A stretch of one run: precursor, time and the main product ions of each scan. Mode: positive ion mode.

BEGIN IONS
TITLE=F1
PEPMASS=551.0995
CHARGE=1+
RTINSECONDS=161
85.0291 97
109.0296 47
127.0402 118
138.0548 172
159.0304 44
163.0402 38
166.0500 418
178.0517 53
303.0493 999
304.0573 162
END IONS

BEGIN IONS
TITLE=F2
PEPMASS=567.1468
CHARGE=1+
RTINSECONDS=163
95.0493 29
110.0601 111
122.0600 52
123.0441 32
127.0391 45
138.0550 362
139.0601 36
166.0500 999
167.0535 93
194.0448 251
END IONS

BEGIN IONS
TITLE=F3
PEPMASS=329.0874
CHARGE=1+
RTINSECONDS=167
147.0442 207
164.0800 289
180.0404 210
257.0700 132
267.0874 579
283.0856 762
283.1120 611
284.0878 138
311.0766 999
312.0802 229
END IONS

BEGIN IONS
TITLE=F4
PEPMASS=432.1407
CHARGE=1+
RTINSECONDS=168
140.0702 312
235.0716 313
237.0870 754
249.0868 485
271.0599 200
275.0667 201
277.0815 999
278.0850 157
414.1296 864
415.1340 280
END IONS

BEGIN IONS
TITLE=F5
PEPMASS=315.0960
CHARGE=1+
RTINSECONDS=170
121.0662 27
217.0329 26
217.0611 999
218.0645 155
227.1315 34
232.9281 52
250.9420 33
254.1213 29
271.1057 60
315.0965 262
END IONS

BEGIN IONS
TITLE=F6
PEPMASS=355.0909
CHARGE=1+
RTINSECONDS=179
90.9766 124
166.0500 522
188.0317 160
218.1178 162
236.1289 139
282.0732 804
283.0764 147
337.0792 999
338.0827 198
355.0903 514
END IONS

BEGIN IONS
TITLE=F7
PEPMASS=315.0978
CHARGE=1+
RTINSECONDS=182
121.0646 24
178.0507 30
217.0612 999
218.0644 147
232.9288 30
284.0656 33
315.0970 209
END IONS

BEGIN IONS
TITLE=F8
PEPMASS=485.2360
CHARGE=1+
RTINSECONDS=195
90.9774 20
133.1027 19
140.0698 65
166.0519 22
180.0675 25
218.1191 20
220.9374 22
373.9085 18
455.2232 29
485.2356 999
END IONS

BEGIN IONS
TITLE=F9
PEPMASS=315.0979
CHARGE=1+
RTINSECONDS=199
217.0318 32
217.0611 999
218.0645 137
232.9323 36
250.9421 24
315.0971 220
END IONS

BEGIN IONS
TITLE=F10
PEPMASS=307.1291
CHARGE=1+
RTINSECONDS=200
97.0649 57
110.0612 39
115.0755 178
138.0549 97
150.0570 33
166.0500 879
167.0534 84
193.0612 75
263.1429 36
307.1281 999
END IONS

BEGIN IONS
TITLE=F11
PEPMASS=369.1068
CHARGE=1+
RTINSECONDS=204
121.0662 50
124.0870 251
140.0724 46
188.0349 69
202.0895 71
239.0468 155
272.0959 64
337.0793 999
338.0825 215
369.1061 292
END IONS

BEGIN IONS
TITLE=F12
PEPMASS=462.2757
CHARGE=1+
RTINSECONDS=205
89.0604 23
119.0867 21
121.0658 41
133.0663 71
140.0697 23
149.0610 32
152.0569 999
153.0435 24
153.0613 35
462.2716 224
END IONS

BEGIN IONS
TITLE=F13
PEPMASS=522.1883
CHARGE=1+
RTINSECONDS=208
279.0811 37
295.1122 144
325.1230 41
339.1041 114
341.1176 39
367.0994 164
368.1060 42
369.1123 47
399.1189 999
400.1216 265
END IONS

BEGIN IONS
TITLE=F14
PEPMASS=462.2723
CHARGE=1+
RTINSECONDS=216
81.0708 50
93.0710 47
137.0614 58
152.0569 999
153.0623 49
277.1845 47
351.2587 67
444.2612 222
445.2668 72
462.2707 257
END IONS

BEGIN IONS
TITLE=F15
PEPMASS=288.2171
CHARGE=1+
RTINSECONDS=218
90.9768 526
124.0872 103
212.1070 123
220.9348 173
228.0890 215
229.0981 230
229.1335 309
242.1048 316
257.1285 999
258.1319 141
END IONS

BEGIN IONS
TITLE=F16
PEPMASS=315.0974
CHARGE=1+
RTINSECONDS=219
99.0442 132
150.0571 74
217.0611 999
218.0646 169
225.0440 82
232.9321 64
252.1017 92
296.0913 108
299.0473 113
315.0964 257
END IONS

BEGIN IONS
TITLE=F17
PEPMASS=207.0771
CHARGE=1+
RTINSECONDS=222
84.9598 999
102.9703 191
120.9809 86
125.9863 171
143.9969 433
149.0599 55
162.0075 47
166.0500 434
167.0536 55
207.0767 92
END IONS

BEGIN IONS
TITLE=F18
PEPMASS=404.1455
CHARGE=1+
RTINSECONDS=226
81.0705 39
121.0662 88
153.0454 29
153.0546 135
238.1438 999
239.1474 312
240.1520 27
285.1023 23
342.1747 34
388.2548 28
END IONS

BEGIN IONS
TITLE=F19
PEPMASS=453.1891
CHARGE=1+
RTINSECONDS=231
121.0660 648
137.0977 200
168.0863 327
232.9324 245
242.1254 319
280.9883 191
282.1559 877
384.1788 742
396.3333 218
413.2732 999
END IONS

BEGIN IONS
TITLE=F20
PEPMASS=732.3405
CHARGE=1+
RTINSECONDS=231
84.0454 136
130.0500 304
162.0574 125
164.0730 138
208.0608 999
217.1010 164
226.0711 327
244.0816 310
453.2430 539
454.2442 177
END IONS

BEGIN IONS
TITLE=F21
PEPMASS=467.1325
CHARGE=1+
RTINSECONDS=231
81.0706 83
84.0815 46
93.0705 44
107.0864 44
114.1362 41
134.9457 47
140.0692 59
194.1543 44
449.3077 67
467.1309 999
END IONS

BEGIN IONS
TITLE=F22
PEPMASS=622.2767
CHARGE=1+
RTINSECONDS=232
221.0571 85
251.0673 91
278.0792 203
349.1805 295
350.1895 83
493.2344 956
494.2398 294
577.2681 47
604.2778 87
622.2774 999
END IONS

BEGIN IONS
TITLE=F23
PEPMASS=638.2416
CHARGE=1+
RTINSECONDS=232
201.0200 176
255.0320 99
268.0630 115
312.0493 618
330.0632 102
331.1646 225
349.1750 262
365.1501 125
383.1637 180
638.2405 999
END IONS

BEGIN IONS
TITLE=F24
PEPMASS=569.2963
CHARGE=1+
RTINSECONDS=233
81.0708 26
140.0700 164
300.9034 25
331.0542 27
354.8985 26
418.8141 29
430.6941 30
457.2136 34
471.2248 43
569.2939 999
END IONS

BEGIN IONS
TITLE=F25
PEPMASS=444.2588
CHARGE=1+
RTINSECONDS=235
136.0617 121
152.0568 999
153.0621 51
210.1526 56
228.1626 43
242.1751 115
288.1800 110
426.2502 387
427.2528 122
444.2600 186
END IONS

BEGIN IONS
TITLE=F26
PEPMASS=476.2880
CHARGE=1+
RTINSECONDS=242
81.0709 88
89.0607 38
121.0657 38
133.0656 54
152.0568 999
277.1808 51
304.2631 134
458.2772 276
459.2898 102
476.2888 405
END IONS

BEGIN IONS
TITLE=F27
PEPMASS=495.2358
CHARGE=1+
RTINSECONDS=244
111.0458 153
137.0620 937
231.1790 208
249.1896 251
277.1851 999
278.1885 219
295.1960 351
351.2168 689
352.2274 169
383.2512 184
END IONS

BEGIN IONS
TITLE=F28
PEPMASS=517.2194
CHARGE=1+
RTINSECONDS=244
117.0710 54
123.1178 35
137.0606 52
184.0756 42
209.0218 44
349.2029 125
405.2249 999
406.2275 325
484.3153 37
517.2156 251
END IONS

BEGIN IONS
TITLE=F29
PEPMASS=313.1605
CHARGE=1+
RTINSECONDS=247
84.9608 159
192.9105 147
194.1565 79
209.1150 999
210.1216 128
220.9093 95
232.9319 89
236.1686 85
248.9005 235
266.9109 170
END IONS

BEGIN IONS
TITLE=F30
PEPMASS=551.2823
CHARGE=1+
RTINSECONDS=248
125.0017 27
161.0197 27
184.0736 392
232.1496 25
389.2353 31
450.4095 26
465.1561 33
484.8114 27
493.2134 41
551.2813 999
END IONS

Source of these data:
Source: Zea mays
MS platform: Q-Exactive
Preparation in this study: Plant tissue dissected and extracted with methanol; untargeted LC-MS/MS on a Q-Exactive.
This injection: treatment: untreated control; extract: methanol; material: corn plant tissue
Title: Corn-Bacillus Interaction V
Repository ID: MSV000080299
